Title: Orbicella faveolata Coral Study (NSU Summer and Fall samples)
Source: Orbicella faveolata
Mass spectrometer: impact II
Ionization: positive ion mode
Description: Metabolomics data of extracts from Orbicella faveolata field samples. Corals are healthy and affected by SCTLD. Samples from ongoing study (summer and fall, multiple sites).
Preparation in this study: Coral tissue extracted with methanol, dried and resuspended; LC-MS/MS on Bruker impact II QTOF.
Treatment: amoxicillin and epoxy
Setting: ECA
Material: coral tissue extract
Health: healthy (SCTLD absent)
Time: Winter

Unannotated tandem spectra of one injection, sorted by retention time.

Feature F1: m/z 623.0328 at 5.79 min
strong (>30%): 393.9698 455.9897 477.9908 540.0062 623.0331
medium (5-30%): 331.9533 558.0140

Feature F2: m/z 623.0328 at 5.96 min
strong (>30%): 393.9711 477.9921 540.0069 623.0326
medium (5-30%): 331.9523 455.9857 475.9926 558.0145

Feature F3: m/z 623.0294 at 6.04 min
strong (>30%): 393.9695 475.9967 477.9872 540.0059 623.0314
medium (5-30%): 331.9536 351.9606 558.0195

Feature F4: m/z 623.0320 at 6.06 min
strong (>30%): 475.9926 477.9888 540.0070 623.0327
medium (5-30%): 331.9553 393.9710 558.0161

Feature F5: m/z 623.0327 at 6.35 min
strong (>30%): 393.9709 475.9898 477.9906 540.0073 623.0313
medium (5-30%): 331.9532 413.9769 455.9849

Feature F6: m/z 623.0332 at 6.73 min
strong (>30%): 331.9543 393.9709 477.9883 540.0055 623.0308

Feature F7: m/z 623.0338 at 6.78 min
strong (>30%): 351.9580 393.9698 475.9898 540.0026 623.0302

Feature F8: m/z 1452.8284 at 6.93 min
strong (>30%): 1452.8296
medium (5-30%): 1446.4924 1446.8309 1447.4908
weak (<5%): 136.0760 1447.8188

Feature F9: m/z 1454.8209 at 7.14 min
strong (>30%): 1452.1597 1452.4929 1452.8285 1453.1578 1454.8196
medium (5-30%): 136.0757 1440.8083 1446.8247 1447.1564 1447.4886 1447.8208 1451.8231

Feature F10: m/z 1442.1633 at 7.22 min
strong (>30%): 1442.1658
medium (5-30%): 136.0757 1435.5009 1435.8347 1436.1603 1436.4955 1436.8253
weak (<5%): 120.0813 233.1278

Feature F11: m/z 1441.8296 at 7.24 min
strong (>30%): 1441.8307
medium (5-30%): 136.0757 1435.8235 1436.1576 1436.4972 1437.1575
weak (<5%): 120.0808

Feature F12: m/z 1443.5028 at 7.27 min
strong (>30%): 1441.1624 1441.4989 1441.8337
medium (5-30%): 136.0764 1435.4990 1443.5016
weak (<5%): 120.0812 1436.1637

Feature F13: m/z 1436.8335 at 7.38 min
strong (>30%): 1436.8333
medium (5-30%): 136.0761 1431.1578

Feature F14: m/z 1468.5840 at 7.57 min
strong (>30%): 1468.5845
medium (5-30%): 136.0745 244.1289 301.1530 1393.2151 1393.5420 1393.8740 1394.5460

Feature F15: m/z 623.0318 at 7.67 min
strong (>30%): 393.9710 477.9876 540.0046 623.0298
medium (5-30%): 455.9859

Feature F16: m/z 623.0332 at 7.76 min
strong (>30%): 393.9724 455.9854 477.9920 540.0037 558.0175 623.0295
medium (5-30%): 289.9418

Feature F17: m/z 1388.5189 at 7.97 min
strong (>30%): 230.1135
medium (5-30%): 86.0966 231.1159 1379.8420 1380.1758 1380.5111 1382.8574 1383.1913 1383.5248 1383.8569 1384.1919 1384.5254 1384.8562 1385.1956 1385.5271 1388.5193

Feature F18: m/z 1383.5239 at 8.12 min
strong (>30%): 230.1133 1383.5229
medium (5-30%): 86.0964 231.1156
weak (<5%): 70.0654

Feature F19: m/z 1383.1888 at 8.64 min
strong (>30%): 230.1129 1383.1869
medium (5-30%): 70.0649 86.0964 231.1162

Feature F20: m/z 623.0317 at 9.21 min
strong (>30%): 393.9717 455.9856 477.9891 540.0073 623.0298

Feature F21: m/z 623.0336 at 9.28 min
strong (>30%): 393.9704 477.9911 540.0065 623.0305
medium (5-30%): 331.9543

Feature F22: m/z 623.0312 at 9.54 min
strong (>30%): 393.9686 413.9781 455.9879 477.9897 540.0051 623.0309
medium (5-30%): 351.9587 415.9707 475.9918

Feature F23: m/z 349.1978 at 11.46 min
strong (>30%): 349.1984
medium (5-30%): 91.0539 105.0702 131.0858 147.1168 215.1787

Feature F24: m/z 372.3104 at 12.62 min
strong (>30%): 85.0288 372.3115
weak (<5%): 86.0323

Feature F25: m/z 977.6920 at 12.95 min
strong (>30%): 104.1069 184.0730 482.3599 977.6896
medium (5-30%): 105.1102 483.3630 496.3397 497.3428
weak (<5%): 86.0964 124.9997 185.0756 478.3287 484.3665 498.3465 975.7029

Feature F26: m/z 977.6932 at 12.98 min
strong (>30%): 104.1070 184.0732 482.3604 977.6916
medium (5-30%): 483.3642 496.3399 497.3436
weak (<5%): 86.0968 105.1100 116.1068 125.0001 185.0766 258.1104 478.3298 484.3674 494.3586 504.3425 975.7068

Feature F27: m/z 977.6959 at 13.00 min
strong (>30%): 104.1070 184.0730 482.3606 977.6898
medium (5-30%): 105.1101 483.3642 496.3407 497.3430
weak (<5%): 86.0964 116.1074 124.9993 185.0755 438.2986 478.3287 484.3675 494.3607 975.1994 975.7103

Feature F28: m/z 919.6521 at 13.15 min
strong (>30%): 104.1072 482.3607
medium (5-30%): 483.3644
weak (<5%): 105.1105 184.0739 484.3659

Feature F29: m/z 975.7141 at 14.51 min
strong (>30%): 104.1070 510.3907
medium (5-30%): 511.3945
weak (<5%): 105.1105 184.0737 466.3286 512.3969

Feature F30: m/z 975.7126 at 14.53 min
strong (>30%): 104.1073 510.3924
medium (5-30%): 511.3962
weak (<5%): 105.1107 184.0734 466.3293 512.3981

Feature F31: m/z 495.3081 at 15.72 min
strong (>30%): 495.3074
medium (5-30%): 369.2396
weak (<5%): 184.0725 370.2429

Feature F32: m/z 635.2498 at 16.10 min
strong (>30%): 635.2475
medium (5-30%): 184.0730 516.2134 517.2170 544.2092 545.2120 548.2049 549.2094 575.2282

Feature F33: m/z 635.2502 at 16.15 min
strong (>30%): 635.2486
medium (5-30%): 184.0733 516.2153 544.2120 545.2139 548.2061 575.2278

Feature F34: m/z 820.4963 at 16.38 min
strong (>30%): 184.0728 277.1794
medium (5-30%): 137.0598 231.1747 249.1849 278.1830 341.3051 617.4764 635.4865 802.4838 818.5969 820.4948
weak (<5%): 86.0965 104.1066 168.0788 185.0765 351.2167 803.4899

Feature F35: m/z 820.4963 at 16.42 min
strong (>30%): 184.0729 277.1793
medium (5-30%): 137.0594 231.1740 249.1840 278.1826 341.3048 617.4756 635.4860 802.4858 818.5940 820.4933
weak (<5%): 86.0969 104.1068 146.9805 185.0757 364.2126 803.4872

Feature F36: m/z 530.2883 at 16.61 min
strong (>30%): 262.2532 515.2458 516.2477
medium (5-30%): 103.0386 286.0686 389.2675 390.2697 523.2877

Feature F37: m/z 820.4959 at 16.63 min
strong (>30%): 184.0731 277.1796 820.4951
medium (5-30%): 137.0596 231.1746 249.1847 278.1837 341.3045 351.2177 364.2115 617.4778 635.4859 802.4857 803.4888
weak (<5%): 111.0441 203.1794 618.4810 818.5950

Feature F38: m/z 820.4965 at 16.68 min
strong (>30%): 184.0727 277.1793 820.4948
medium (5-30%): 137.0594 231.1735 249.1844 278.1827 341.3050 364.2102 411.3255 617.4741 635.4866 802.4844 803.4869
weak (<5%): 185.0764 351.2154 618.4789 818.5391

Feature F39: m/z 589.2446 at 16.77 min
strong (>30%): 589.2432
medium (5-30%): 485.2331 529.2234 530.2294
weak (<5%): 471.2181 486.2347 531.2360

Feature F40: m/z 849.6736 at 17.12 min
strong (>30%): 184.0728 191.1064 425.3410
medium (5-30%): 173.0963 175.1113 407.3302 426.3443
weak (<5%): 97.1013 104.1069 123.1169 185.0762 192.1096 196.0737 213.1259 215.1432 241.1576 408.3330 427.3487

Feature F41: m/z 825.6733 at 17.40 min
strong (>30%): 184.0727 191.1061 413.3400
medium (5-30%): 175.1112 185.0755 395.3300 396.3326 414.3433 822.6337 823.6359
weak (<5%): 86.0964 124.9992 173.0955 192.1087 215.1415 241.1578 411.3240 415.3474

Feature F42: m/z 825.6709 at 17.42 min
strong (>30%): 184.0726 191.1060 413.3402
medium (5-30%): 175.1114 185.0758 395.3297 396.3340 414.3441 822.6334 823.6357
weak (<5%): 86.0964 124.9994 173.0951 192.1095 201.1270 215.1424 411.3254 415.3464

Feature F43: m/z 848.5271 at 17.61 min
strong (>30%): 184.0729 305.2108 848.5259
medium (5-30%): 137.0597 191.1064 259.2054 277.2157 306.2135 341.3050 379.2469 425.3409 426.3455 645.5068 646.5103 663.5167 830.5151 831.5211
weak (<5%): 392.2432

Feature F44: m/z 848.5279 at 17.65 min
strong (>30%): 184.0729 305.2113 848.5262
medium (5-30%): 137.0596 191.1066 259.2051 277.2163 306.2148 341.3044 379.2482 425.3415 426.3456 645.5087 663.5199 830.5159 831.5187
weak (<5%): 392.2439 646.5140

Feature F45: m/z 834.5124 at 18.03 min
strong (>30%): 277.1797 834.5123
medium (5-30%): 137.0595 184.0733 231.1746 249.1851 278.1833 341.3052 364.2125 617.4777 649.5040 650.5067 802.4855
weak (<5%): 111.0441 203.1788 351.2163 618.4811 803.4909

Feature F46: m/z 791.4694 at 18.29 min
strong (>30%): 184.0726
medium (5-30%): 791.4678
weak (<5%): 86.0963 104.1072 124.9994 185.0762 515.2615 517.2766 788.6147 789.6175

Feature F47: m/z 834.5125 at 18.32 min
strong (>30%): 184.0730 277.1789 834.5081
medium (5-30%): 137.0591 203.1780 231.1737 249.1837 278.1841 341.3048 344.3537 617.4761 618.4789 649.4994 802.4849
weak (<5%): 104.1067 650.5046 803.4883 832.5779

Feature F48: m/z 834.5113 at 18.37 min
strong (>30%): 184.0732 277.1796 834.5110
medium (5-30%): 137.0594 231.1745 249.1845 278.1828 341.3046 344.3515 364.2121 617.4774 618.4808 649.5005 650.5079 802.4854
weak (<5%): 185.0763 803.4879 832.5708

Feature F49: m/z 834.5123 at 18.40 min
strong (>30%): 184.0726 277.1787 834.5081
medium (5-30%): 104.1064 137.0593 203.1783 231.1726 249.1844 278.1824 364.2108 617.4751 649.5005 802.4822
weak (<5%): 341.3040 344.3513 618.4805 650.5042 803.4842

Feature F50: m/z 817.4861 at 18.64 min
strong (>30%): 184.0732
medium (5-30%): 185.0772 817.4869
weak (<5%): 86.0969 104.1071 124.9993 168.0784 243.0850 515.2632 543.2950 815.5693

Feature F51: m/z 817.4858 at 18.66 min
strong (>30%): 184.0733 817.4862
medium (5-30%): 185.0770 515.2635
weak (<5%): 86.0965 104.1075 124.9997 243.0848 516.2657 543.2944 814.5716 814.6299 815.5692

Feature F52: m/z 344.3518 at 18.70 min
strong (>30%): 344.3516
medium (5-30%): 74.0602

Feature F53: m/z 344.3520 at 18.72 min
strong (>30%): 344.3519
medium (5-30%): 74.0600

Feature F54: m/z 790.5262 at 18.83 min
strong (>30%): 184.0734
medium (5-30%): 137.0599 185.0763 277.1802 788.6172 790.5300
weak (<5%): 86.0965 104.1073 124.9997 203.1797 231.1747 249.1850 278.1836 320.2233 344.3531 617.4802 649.5025

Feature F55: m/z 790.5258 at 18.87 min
strong (>30%): 184.0734
medium (5-30%): 185.0775 277.1803 788.6129
weak (<5%): 86.0967 104.1068 124.9996 137.0603 231.1752 249.1862 278.1830 320.2223 344.3516 617.4752 649.5028 788.5683

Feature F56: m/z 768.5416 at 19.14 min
strong (>30%): 104.1068 184.0728 768.5400
medium (5-30%): 132.1014
weak (<5%): 86.0967 95.0851 105.1103 124.9999 178.1058 185.0775 285.2424 313.2711 361.2728 429.3712 766.5732

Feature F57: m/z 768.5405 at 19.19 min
strong (>30%): 104.1068 184.0728 768.5372
medium (5-30%): 132.1015
weak (<5%): 86.0961 105.0691 105.1104 125.0002 133.1021 178.1067 185.0755 285.2412 335.2583 361.2761 491.2594 766.5718

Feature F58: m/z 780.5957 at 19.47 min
strong (>30%): 184.0729
medium (5-30%): 168.0780 236.1495 474.3766 524.3573 762.5829 763.5867 764.5583 780.5916
weak (<5%): 86.0960 95.0857 104.1071 124.9992 185.0771 361.2715

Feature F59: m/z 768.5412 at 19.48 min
strong (>30%): 104.1069 184.0730
medium (5-30%): 132.1014 766.5812 768.5383
weak (<5%): 86.0960 105.1103 124.9988 133.1035 185.0752 361.2743

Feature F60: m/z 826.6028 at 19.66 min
strong (>30%): 104.1069 184.0729 826.6011
medium (5-30%): 132.1016 185.0761 823.5778 823.6369 824.5780 824.6472
weak (<5%): 86.0968 105.1102 124.9989 133.1043 178.1072 186.0768

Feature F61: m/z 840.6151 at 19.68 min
strong (>30%): 184.0733
medium (5-30%): 104.1071 185.0767 655.5658 656.5686 838.6313 840.6193
weak (<5%): 81.0700 86.0964 91.0549 95.0859 109.1008 119.0864 125.0003 132.1017 203.1793 341.3047 657.5729

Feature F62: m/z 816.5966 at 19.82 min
strong (>30%): 104.1067 132.1014 816.5947
medium (5-30%): 178.1071 184.0727 798.5837 814.5798
weak (<5%): 86.0967 105.1103 133.1043 185.0756 472.3647 799.5881 800.5906

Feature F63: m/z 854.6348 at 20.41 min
strong (>30%): 104.1071 854.6331
medium (5-30%): 132.1015
weak (<5%): 86.0962 105.1103 178.1063 184.0735

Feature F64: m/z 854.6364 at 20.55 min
strong (>30%): 104.1069 854.6342
medium (5-30%): 132.1015 184.0736
weak (<5%): 86.0958

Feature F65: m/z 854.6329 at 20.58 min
strong (>30%): 104.1070 854.6328
medium (5-30%): 132.1018 184.0738
weak (<5%): 86.0969

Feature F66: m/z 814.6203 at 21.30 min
strong (>30%): 814.6177
medium (5-30%): 184.0739
weak (<5%): 104.1073

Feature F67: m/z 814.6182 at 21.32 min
strong (>30%): 814.6193
medium (5-30%): 184.0730
weak (<5%): 104.1070

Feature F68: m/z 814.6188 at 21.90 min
strong (>30%): 814.6184
medium (5-30%): 104.1074 184.0735 811.6248
weak (<5%): 132.1031 236.1495 523.3851 812.6303

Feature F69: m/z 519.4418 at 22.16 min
strong (>30%): 137.0598 264.2695 277.1805
medium (5-30%): 81.0705 111.0451 252.2681 265.2718 278.1841 282.2805
weak (<5%): 82.0653

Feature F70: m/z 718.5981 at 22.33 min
strong (>30%): 460.4006 718.5966
medium (5-30%): 144.1017 461.4044
weak (<5%): 162.1132

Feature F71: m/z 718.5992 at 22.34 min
strong (>30%): 460.4005 718.5978
medium (5-30%): 144.1023 162.1121 461.4055
weak (<5%): 85.0291

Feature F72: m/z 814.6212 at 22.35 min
strong (>30%): 104.1075 184.0737 814.6186
medium (5-30%): 132.1026 811.6269 812.6301
weak (<5%): 86.0974

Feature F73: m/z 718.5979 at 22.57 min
strong (>30%): 460.4011 718.5987
medium (5-30%): 144.1022 162.1133 461.4040
weak (<5%): 85.0293 236.1519 462.4069

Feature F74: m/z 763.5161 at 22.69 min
strong (>30%): 101.0712
medium (5-30%): 760.6085 761.6120 763.5165
weak (<5%): 102.0745 102.1281 104.1070 132.1026 151.0753 498.3808
